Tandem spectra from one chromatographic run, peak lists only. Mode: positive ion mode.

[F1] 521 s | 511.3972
511.402 : 100
509.555 : 5
509.427 : 4
509.079 : 4
508.549 : 7
483.351 : 4
441.110 : 4
381.336 : 3
369.203 : 4
293.215 : 4
256.257 : 3
243.286 : 5
228.228 : 7
228.207 : 5
227.198 : 6
200.070 : 3
133.089 : 4
87.042 : 3

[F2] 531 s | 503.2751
503.281 : 100
501.331 : 7
500.846 : 7
464.371 : 6
461.339 : 7
457.291 : 19
405.366 : 11
396.794 : 9
394.086 : 9
277.210 : 8
230.010 : 9
227.199 : 6
180.180 : 8
133.089 : 6

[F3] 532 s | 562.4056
560.476 : 23
560.377 : 23
559.385 : 52
524.856 : 13
516.326 : 11
495.326 : 14
467.310 : 11
438.283 : 10
327.334 : 13
310.311 : 74
310.229 : 12
299.315 : 10
299.298 : 9
282.281 : 100
281.254 : 9
186.125 : 12
175.134 : 9
163.146 : 12

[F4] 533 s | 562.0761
560.386 : 11
559.859 : 10
559.467 : 7
559.376 : 13
467.310 : 6
376.377 : 6
327.331 : 12
311.314 : 7
310.310 : 100
309.331 : 15
299.310 : 8
283.276 : 12
282.280 : 75
281.296 : 8
273.182 : 6
186.123 : 7
175.137 : 9
117.092 : 17

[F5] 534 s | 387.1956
387.195 : 100
385.260 : 11
379.835 : 5
341.194 : 24
339.346 : 11
283.280 : 9
283.155 : 7
251.195 : 6
223.017 : 5
222.152 : 5
191.113 : 9
111.117 : 7
98.106 : 10
81.073 : 7

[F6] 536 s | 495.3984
493.548 : 7
492.555 : 5
481.380 : 7
457.335 : 12
435.360 : 28
376.248 : 8
359.218 : 5
317.000 : 6
283.261 : 10
283.174 : 10
275.035 : 5
267.177 : 12
202.125 : 7
172.149 : 7
116.990 : 7
116.115 : 7
98.985 : 100
87.046 : 16

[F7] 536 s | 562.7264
560.475 : 5
560.400 : 4
559.388 : 8
546.500 : 3
327.338 : 22
312.324 : 3
311.313 : 17
310.311 : 100
309.327 : 21
300.310 : 3
299.307 : 16
283.280 : 19
282.280 : 100
281.294 : 14
245.186 : 3
175.135 : 4
124.092 : 3
117.090 : 3

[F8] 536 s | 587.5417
587.549 : 100
586.041 : 16
585.465 : 12
585.421 : 7
558.019 : 13
508.311 : 5
367.363 : 5
330.244 : 6
315.234 : 8
311.321 : 7
310.308 : 10
286.210 : 5
257.188 : 5
237.155 : 6
186.128 : 5
142.111 : 7
117.090 : 11
87.044 : 5

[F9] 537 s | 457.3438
455.405 : 81
437.436 : 55
353.235 : 71
292.109 : 55
275.208 : 58
263.153 : 55
245.142 : 68
203.139 : 100
184.133 : 71
181.091 : 55
175.156 : 61
157.000 : 71
153.008 : 68

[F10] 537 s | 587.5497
587.553 : 100
586.042 : 14
585.466 : 10
585.394 : 20
558.024 : 22
475.999 : 10
431.267 : 8
414.319 : 6
350.961 : 6
331.967 : 6
286.209 : 12
274.936 : 12
247.827 : 7
204.147 : 6
186.962 : 10
177.112 : 7
175.130 : 15
117.092 : 11

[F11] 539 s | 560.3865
558.449 : 12
557.471 : 19
536.867 : 12
497.323 : 15
493.299 : 12
327.339 : 13
310.310 : 92
309.329 : 19
302.718 : 11
282.281 : 100
279.237 : 22
225.186 : 10
224.790 : 17
217.197 : 12
209.227 : 13
190.906 : 16
186.121 : 17
124.088 : 53

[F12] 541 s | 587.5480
587.549 : 100
586.047 : 6
585.477 : 8
558.024 : 9
475.198 : 4
437.194 : 4
418.776 : 4
329.104 : 4
255.232 : 5
247.870 : 5
205.160 : 4
186.122 : 4
182.943 : 4
175.139 : 4
151.114 : 4
117.093 : 10
105.920 : 5
87.046 : 6

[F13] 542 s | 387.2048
385.317 : 85
385.264 : 100
385.225 : 41
385.056 : 51
354.134 : 41
339.342 : 51
338.348 : 83
283.159 : 73
225.042 : 54
177.117 : 83
167.056 : 81
122.070 : 51
83.087 : 63
80.948 : 83

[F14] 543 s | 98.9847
98.986 : 100
80.974 : 9

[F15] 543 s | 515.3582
515.356 : 100
513.393 : 6
512.504 : 10
496.390 : 5
457.342 : 4
368.798 : 5
312.345 : 5
283.261 : 6
267.177 : 4
265.160 : 4
259.130 : 9
256.262 : 6
237.150 : 6
228.233 : 5
178.950 : 5
177.959 : 7
102.071 : 9
84.043 : 6

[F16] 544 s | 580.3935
580.385 : 100
578.378 : 15
561.491 : 23
493.307 : 13
313.198 : 24
293.204 : 13
282.272 : 17
256.236 : 27
255.225 : 19
228.137 : 12
227.207 : 19
215.152 : 13
186.124 : 50
117.092 : 36
115.075 : 18
93.068 : 13
89.063 : 19
87.045 : 13

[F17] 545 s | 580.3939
580.391 : 100
577.918 : 21
577.394 : 10
563.531 : 9
561.490 : 9
282.288 : 13
258.163 : 11
255.237 : 25
244.166 : 10
233.177 : 10
186.123 : 10
177.107 : 11
175.138 : 24
157.104 : 10
133.087 : 13
117.092 : 31
87.047 : 15
81.030 : 10

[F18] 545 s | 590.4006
590.406 : 59
588.886 : 13
588.555 : 69
588.390 : 15
587.927 : 6
587.546 : 100
587.406 : 13
583.508 : 6
532.254 : 7
460.092 : 6
440.536 : 6
425.311 : 7
423.300 : 6
310.311 : 32
256.239 : 6
233.175 : 14
87.046 : 8
82.073 : 6

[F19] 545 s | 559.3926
559.385 : 100
557.386 : 23
557.281 : 12
556.382 : 12
515.331 : 13
512.200 : 11
496.007 : 11
415.229 : 17
388.244 : 11
310.311 : 12
255.237 : 13
255.154 : 12
190.902 : 13
177.116 : 14
149.051 : 11
124.088 : 87
117.093 : 27
87.043 : 38

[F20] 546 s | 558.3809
558.374 : 29
556.521 : 11
556.424 : 12
556.389 : 16
555.425 : 10
515.310 : 12
470.319 : 11
447.262 : 10
301.200 : 11
280.295 : 12
237.225 : 9
233.180 : 10
195.173 : 9
177.112 : 21
167.110 : 8
137.135 : 10
133.079 : 9
124.087 : 100

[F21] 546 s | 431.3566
431.353 : 20
429.380 : 11
429.330 : 5
429.283 : 14
293.211 : 4
275.204 : 4
231.136 : 7
222.120 : 4
221.119 : 5
207.103 : 5
206.098 : 4
167.071 : 16
165.092 : 7
165.066 : 6
153.093 : 4
151.076 : 4
116.995 : 20
98.985 : 100

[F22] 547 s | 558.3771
558.377 : 76
556.385 : 22
555.234 : 10
554.288 : 10
539.256 : 10
429.286 : 14
392.204 : 10
387.365 : 11
371.068 : 10
351.254 : 11
331.255 : 10
301.273 : 12
279.238 : 10
255.231 : 21
202.869 : 10
124.090 : 100
98.986 : 11
87.044 : 10

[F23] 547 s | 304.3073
240.272 : 81
201.089 : 69
162.905 : 100
85.102 : 100

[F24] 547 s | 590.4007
590.401 : 50
588.894 : 6
588.549 : 57
588.409 : 15
587.545 : 100
587.423 : 9
587.309 : 6
583.431 : 7
565.007 : 6
531.263 : 6
338.342 : 6
310.312 : 17
263.239 : 8
233.180 : 7
227.189 : 7
186.124 : 7
175.129 : 8
117.094 : 12

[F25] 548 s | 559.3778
559.377 : 100
557.267 : 18
557.134 : 16
556.924 : 11
515.332 : 11
457.283 : 12
395.232 : 11
378.225 : 13
283.266 : 11
282.277 : 18
264.282 : 11
205.197 : 11
203.177 : 13
163.113 : 11
145.110 : 13
125.094 : 17
124.089 : 67
90.973 : 10

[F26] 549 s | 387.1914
385.293 : 26
385.253 : 100
339.346 : 27
334.360 : 11
329.320 : 21
315.194 : 10
296.338 : 18
284.812 : 17
188.888 : 20
183.082 : 11
156.136 : 10
133.100 : 15
111.081 : 14
109.101 : 14
83.078 : 11
80.949 : 15

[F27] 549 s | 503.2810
503.286 : 100
501.382 : 13
501.319 : 7
501.228 : 9
475.409 : 5
462.157 : 7
458.281 : 8
457.268 : 26
443.319 : 6
389.675 : 6
377.845 : 5
341.189 : 7
338.740 : 5
282.235 : 6
267.175 : 5
233.166 : 10
139.030 : 7
117.093 : 6

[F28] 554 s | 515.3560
515.359 : 100
513.589 : 7
513.374 : 10
513.335 : 6
512.507 : 16
512.408 : 8
497.346 : 6
469.443 : 7
431.688 : 8
397.264 : 9
292.980 : 8
284.267 : 8
258.851 : 7
257.212 : 5
256.267 : 22
228.233 : 6
136.996 : 5
98.988 : 6

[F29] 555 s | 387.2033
387.200 : 100
385.330 : 5
385.258 : 20
371.150 : 4
367.705 : 8
367.183 : 6
341.196 : 9
339.344 : 7
330.998 : 4
218.798 : 5
199.119 : 5
184.888 : 5
177.099 : 5
135.108 : 8
109.068 : 9
109.056 : 6

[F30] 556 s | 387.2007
387.199 : 100
385.344 : 9
385.293 : 20
385.252 : 60
351.280 : 6
346.008 : 7
341.199 : 25
339.348 : 8
295.193 : 6
87.045 : 8

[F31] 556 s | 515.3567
515.356 : 100
513.778 : 7
513.349 : 8
512.492 : 9
512.379 : 9
476.294 : 7
435.296 : 7
353.226 : 7
346.141 : 7
323.977 : 9
311.297 : 6
257.279 : 9
256.264 : 9
220.180 : 9
214.090 : 7
195.139 : 7
191.177 : 6
176.966 : 8

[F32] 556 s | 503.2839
503.284 : 100
501.344 : 37
500.509 : 6
500.355 : 6
457.279 : 15
399.238 : 9
338.262 : 5
337.152 : 11
313.188 : 7
311.290 : 6
303.205 : 6
244.989 : 6
175.134 : 9
117.090 : 7
82.942 : 4

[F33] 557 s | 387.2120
385.353 : 19
385.295 : 25
385.245 : 100
343.191 : 17
342.193 : 22
341.195 : 48
340.339 : 23
339.332 : 27
338.334 : 30
325.262 : 21
266.230 : 27
223.057 : 36
189.818 : 21
184.077 : 25
149.029 : 24
139.074 : 30
107.084 : 19

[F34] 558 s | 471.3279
471.326 : 100
469.352 : 8
289.084 : 6
284.187 : 9
161.021 : 4
113.061 : 7
101.096 : 7

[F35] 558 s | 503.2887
503.284 : 100
501.347 : 22
487.274 : 4
470.048 : 4
466.091 : 5
457.270 : 7
443.335 : 5
399.237 : 4
385.247 : 6
354.222 : 4
255.184 : 5
247.941 : 7
229.162 : 4
175.133 : 5
119.086 : 4
110.057 : 5
95.088 : 7
94.112 : 6

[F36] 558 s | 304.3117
302.318 : 58
258.860 : 74
208.142 : 71
183.105 : 61
180.924 : 100
172.953 : 53

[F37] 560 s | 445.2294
443.330 : 100
443.302 : 67
429.100 : 21
413.271 : 24
399.235 : 31
380.288 : 19
371.231 : 21
322.236 : 34
293.200 : 19
293.174 : 21
227.197 : 16
222.982 : 17
203.084 : 16
199.078 : 16
146.060 : 21
139.076 : 16
135.114 : 19
107.970 : 19

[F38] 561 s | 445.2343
445.240 : 100
443.336 : 43
443.299 : 32
400.239 : 5
399.235 : 9
386.205 : 6
263.149 : 6
255.238 : 4
249.172 : 8
234.752 : 7
107.967 : 7
105.075 : 10
97.107 : 7
83.087 : 6

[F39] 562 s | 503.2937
501.340 : 100
469.417 : 37
459.962 : 24
457.282 : 67
447.274 : 18
445.312 : 32
426.366 : 18
411.271 : 37
400.992 : 36
399.236 : 31
396.486 : 25
363.270 : 30
337.234 : 30
311.249 : 24
240.113 : 26
181.087 : 27
154.093 : 19

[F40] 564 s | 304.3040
302.309 : 68
212.238 : 43
80.050 : 100

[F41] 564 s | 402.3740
402.376 : 100
400.278 : 8
400.102 : 8
373.130 : 8
369.340 : 10
358.281 : 10
316.147 : 7
306.232 : 7
302.041 : 8
269.141 : 7
229.201 : 8
221.114 : 7
217.203 : 8
208.212 : 7
176.021 : 8
161.133 : 6
157.103 : 8
99.077 : 9

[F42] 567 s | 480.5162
480.519 : 100
437.354 : 4
311.133 : 4
283.282 : 3
283.174 : 5
256.965 : 4
256.266 : 6
256.206 : 5
228.237 : 8
226.223 : 5
223.131 : 4
197.185 : 4
196.076 : 4
145.083 : 4
124.945 : 6
124.086 : 4
98.985 : 16
87.032 : 5

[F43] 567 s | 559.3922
559.385 : 100
557.548 : 15
557.406 : 14
557.362 : 9
556.528 : 32
556.439 : 8
556.403 : 16
538.523 : 20
515.315 : 9
294.037 : 11
284.299 : 19
282.173 : 8
264.269 : 12
206.138 : 8
124.088 : 19
123.087 : 8
98.987 : 8
87.048 : 13

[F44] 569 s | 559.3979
557.501 : 20
557.391 : 51
556.905 : 12
556.535 : 45
544.514 : 27
540.410 : 12
538.528 : 15
532.844 : 11
284.298 : 17
282.280 : 12
270.278 : 11
266.284 : 18
264.272 : 48
233.158 : 12
141.158 : 10
125.091 : 23
124.088 : 100
124.040 : 12

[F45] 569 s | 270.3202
270.317 : 100
265.843 : 7
145.066 : 6
88.078 : 7
85.107 : 11

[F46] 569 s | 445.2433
445.242 : 100
443.331 : 40
443.091 : 5
442.296 : 5
425.177 : 4
403.360 : 4
400.244 : 5
399.233 : 13
383.216 : 6
379.148 : 8
341.197 : 4
279.081 : 5
242.099 : 5
233.185 : 5
203.164 : 8
200.968 : 8
134.092 : 4
107.969 : 4

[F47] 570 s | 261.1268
261.131 : 100
140.046 : 7
80.652 : 5

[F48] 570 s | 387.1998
387.199 : 100
385.355 : 10
385.254 : 11
368.400 : 3
342.195 : 3
341.174 : 4
339.343 : 11
283.154 : 3
258.229 : 3
198.084 : 3
190.902 : 3
140.145 : 3
125.096 : 4
109.064 : 8
97.066 : 4
95.092 : 5

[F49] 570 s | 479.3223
479.324 : 63
477.299 : 11
462.465 : 8
436.351 : 8
435.366 : 11
385.379 : 13
311.135 : 23
267.165 : 27
267.125 : 9
190.093 : 11
151.074 : 10
150.936 : 10
145.078 : 9
124.940 : 12
116.998 : 16
100.988 : 10
98.984 : 100
85.041 : 8

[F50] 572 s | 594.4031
594.406 : 100
591.923 : 22
591.365 : 25
583.420 : 7
581.892 : 10
527.367 : 8
310.312 : 25
309.330 : 13
283.270 : 8
227.201 : 8
221.138 : 7
213.095 : 7
203.114 : 8
175.146 : 12
157.090 : 7
140.065 : 9
117.094 : 13
99.116 : 11

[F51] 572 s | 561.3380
559.519 : 45
559.386 : 100
544.515 : 17
526.490 : 13
516.313 : 8
515.316 : 20
429.287 : 8
349.359 : 8
310.310 : 14
284.161 : 9
282.279 : 14
267.174 : 10
264.271 : 17
252.272 : 10
185.114 : 8
141.153 : 8
124.083 : 17
122.101 : 10

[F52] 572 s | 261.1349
261.131 : 100
246.059 : 7
241.882 : 6
205.152 : 5
204.115 : 6
201.109 : 10
132.046 : 9
86.060 : 7

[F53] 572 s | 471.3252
471.330 : 100
469.472 : 5
469.331 : 8
468.539 : 8
468.341 : 4
454.427 : 4
430.881 : 9
367.016 : 5
228.202 : 4
218.201 : 5
211.099 : 3
181.083 : 4

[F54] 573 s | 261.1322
261.134 : 100
205.117 : 4
149.095 : 7
133.113 : 7
97.040 : 8

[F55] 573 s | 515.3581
515.356 : 100
513.511 : 6
513.320 : 9
513.257 : 4
512.518 : 6
475.017 : 5
387.229 : 4
283.264 : 4
260.836 : 4
257.269 : 8
256.267 : 14
190.903 : 7
176.959 : 4
147.010 : 4
123.093 : 4
123.045 : 4
99.119 : 4
90.977 : 10

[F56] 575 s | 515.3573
515.358 : 100
513.702 : 6
513.503 : 7
513.411 : 6
513.352 : 12
512.501 : 9
512.339 : 6
496.380 : 6
437.234 : 5
290.821 : 5
284.295 : 6
258.282 : 6
213.009 : 5
205.103 : 7
179.098 : 5
175.139 : 5
168.920 : 6
85.105 : 6

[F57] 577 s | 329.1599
329.157 : 100
327.384 : 8
327.303 : 7
327.254 : 12
327.201 : 8
313.129 : 7
310.275 : 6
282.895 : 6
282.283 : 7
271.151 : 7
258.282 : 5
255.125 : 8
235.151 : 14
230.894 : 9
174.989 : 7
171.103 : 10
88.077 : 8

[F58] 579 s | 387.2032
387.198 : 100
385.286 : 9
385.258 : 9
385.111 : 4
369.230 : 5
341.192 : 14
339.348 : 4
339.268 : 3
279.039 : 3
207.034 : 3
178.166 : 4
165.133 : 3
126.031 : 4
76.949 : 7

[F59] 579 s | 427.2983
427.303 : 100
425.277 : 5
425.249 : 6
424.494 : 6
411.364 : 7
409.980 : 4
409.390 : 8
399.284 : 6
325.166 : 7
309.127 : 6
305.170 : 6
165.086 : 6
95.087 : 5
90.976 : 5
86.105 : 9

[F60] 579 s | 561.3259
561.327 : 83
559.527 : 16
559.382 : 100
558.368 : 11
522.983 : 8
513.357 : 5
487.205 : 5
470.320 : 5
467.866 : 5
457.279 : 5
327.330 : 5
311.320 : 5
310.321 : 6
309.319 : 13
282.282 : 8
125.073 : 7
109.100 : 5
103.077 : 6

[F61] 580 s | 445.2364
443.328 : 100
443.298 : 88
442.322 : 20
442.283 : 13
402.239 : 25
400.253 : 18
399.232 : 13
389.242 : 12
387.219 : 15
327.125 : 20
318.172 : 16
291.178 : 15
260.230 : 26
243.122 : 21
191.005 : 15
190.908 : 18
165.091 : 13
87.046 : 21

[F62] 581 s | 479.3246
479.324 : 100
477.314 : 6
476.442 : 5
435.350 : 5
431.356 : 5
359.213 : 5
350.316 : 6
329.160 : 5
311.136 : 10
311.114 : 9
267.172 : 15
266.286 : 5
256.263 : 5
199.117 : 8
182.985 : 5
161.130 : 6
100.989 : 5
98.984 : 53

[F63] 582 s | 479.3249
479.320 : 100
477.188 : 7
477.026 : 6
436.365 : 13
435.356 : 4
421.181 : 5
371.165 : 5
341.128 : 5
311.297 : 4
285.021 : 6
267.172 : 7
203.128 : 5
159.079 : 6
124.939 : 6
109.105 : 8
107.085 : 7
98.985 : 60

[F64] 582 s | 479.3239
479.325 : 100
476.302 : 5
461.225 : 6
436.364 : 6
420.238 : 5
336.978 : 5
330.156 : 5
312.132 : 6
311.293 : 7
311.128 : 7
267.173 : 6
256.273 : 9
252.114 : 7
241.121 : 7
227.208 : 9
124.937 : 24
98.984 : 55
85.084 : 7

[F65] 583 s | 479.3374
477.241 : 34
435.356 : 11
371.165 : 11
367.791 : 11
352.816 : 11
313.145 : 19
308.109 : 12
307.072 : 13
283.264 : 21
267.169 : 22
243.958 : 14
230.977 : 11
194.124 : 14
159.122 : 13
112.120 : 12
111.117 : 12
100.989 : 16
98.984 : 100

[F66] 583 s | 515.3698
513.695 : 37
513.462 : 57
513.417 : 39
513.373 : 78
513.341 : 80
513.238 : 100
512.492 : 54
470.335 : 52
469.318 : 46
449.085 : 35
343.046 : 54
301.133 : 46
290.060 : 48
256.259 : 59
255.246 : 41
228.083 : 67
190.906 : 41
89.060 : 91

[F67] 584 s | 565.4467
565.448 : 100
563.857 : 8
563.375 : 23
563.331 : 28
562.356 : 38
561.380 : 8
481.559 : 8
401.313 : 8
353.187 : 12
327.338 : 19
311.316 : 17
310.312 : 19
284.282 : 9
282.279 : 32
281.289 : 10
240.140 : 9
99.078 : 9
98.985 : 10

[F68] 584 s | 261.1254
261.130 : 100
260.152 : 9

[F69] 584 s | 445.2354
443.414 : 30
443.329 : 100
425.302 : 27
400.249 : 24
399.238 : 100
291.089 : 27
281.080 : 33
261.138 : 34
225.047 : 23
198.048 : 30

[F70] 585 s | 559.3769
559.382 : 100
557.503 : 7
557.433 : 5
556.432 : 5
556.383 : 10
516.340 : 7
503.275 : 5
500.497 : 5
457.273 : 5
308.282 : 6
259.251 : 5
242.292 : 6
238.898 : 5
171.139 : 7
155.067 : 5
123.094 : 8
98.984 : 6
87.043 : 9

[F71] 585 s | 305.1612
305.159 : 100
303.303 : 16
303.143 : 10
302.281 : 9
240.045 : 14
199.095 : 17
85.100 : 13

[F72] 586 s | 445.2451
445.243 : 100
443.340 : 25
443.305 : 13
442.321 : 4
435.098 : 4
404.999 : 4
399.234 : 11
374.348 : 4
359.183 : 5
341.181 : 5
299.155 : 4
285.122 : 5
257.111 : 5
255.069 : 4
218.926 : 5
191.143 : 5
147.122 : 5
107.966 : 7

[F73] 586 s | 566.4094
566.409 : 100
564.355 : 9
564.313 : 7
563.367 : 25
544.351 : 7
516.152 : 9
383.300 : 8
327.337 : 10
310.314 : 32
298.271 : 8
283.284 : 7
282.279 : 26
175.129 : 7
142.169 : 7
82.950 : 8
81.073 : 7
80.954 : 8
76.039 : 7

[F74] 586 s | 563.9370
562.332 : 37
561.531 : 10
561.328 : 100
561.208 : 12
560.374 : 8
427.383 : 8
411.277 : 9
341.200 : 10
310.310 : 46
309.326 : 18
295.184 : 11
282.283 : 33
281.302 : 14
199.204 : 12
141.166 : 19
89.060 : 13
85.099 : 17
81.033 : 17

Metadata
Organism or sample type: Homo sapiens
Acquired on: maXis
Preparation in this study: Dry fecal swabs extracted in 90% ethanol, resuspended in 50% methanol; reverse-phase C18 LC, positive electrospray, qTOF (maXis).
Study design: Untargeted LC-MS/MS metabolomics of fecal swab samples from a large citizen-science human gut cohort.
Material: feces
Clinical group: unhealthy (not otherwise specified)
Extract: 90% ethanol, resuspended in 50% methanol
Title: AmericanGut3K dataset
Accession: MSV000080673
